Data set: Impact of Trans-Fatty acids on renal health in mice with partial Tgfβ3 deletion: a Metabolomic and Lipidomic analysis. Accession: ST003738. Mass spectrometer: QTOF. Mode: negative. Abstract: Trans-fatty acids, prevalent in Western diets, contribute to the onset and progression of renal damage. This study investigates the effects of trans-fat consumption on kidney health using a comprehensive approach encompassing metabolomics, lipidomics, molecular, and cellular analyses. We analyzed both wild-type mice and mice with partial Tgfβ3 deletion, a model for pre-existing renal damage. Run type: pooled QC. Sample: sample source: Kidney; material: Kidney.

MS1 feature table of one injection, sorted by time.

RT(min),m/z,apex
12.85,672.026,9.8e2
12.86,295.992,1.1e3
12.86,625.108,9.7e2
12.86,800.956,8.9e2
12.88,849.159,1.9e3
12.88,607.040,1.6e3
12.88,392.977,9.3e2
12.90,743.487,1.2e3
12.93,146.957,1.1e3
12.96,772.521,3.2e3
12.96,795.518,2.9e3
12.96,916.529,1.2e3
12.98,818.516,1.3e3
12.98,976.156,9.4e2
13.01,159.894,1.1e3
13.01,682.057,1.0e3
13.01,977.021,9.1e2
13.05,420.843,9.8e2
13.06,896.081,3.2e3
13.06,796.523,1.6e3
13.08,907.180,1.3e3
13.08,764.536,1.0e3
13.08,393.172,9.1e2
13.10,956.096,1.6e3
13.10,944.074,1.3e3
13.11,810.514,1.9e3
13.11,156.894,1.2e3
13.13,953.105,2.5e3
13.13,473.400,1.7e3
13.13,869.536,1.5e3
13.13,295.992,1.2e3
13.13,942.079,1.2e3
13.15,949.504,2.2e3
13.15,352.859,1.4e3
13.16,694.481,1.9e3
13.16,892.527,1.6e3
13.16,768.497,1.5e3
13.16,941.123,1.1e3
13.18,378.919,1.1e3
13.20,385.981,2.6e3
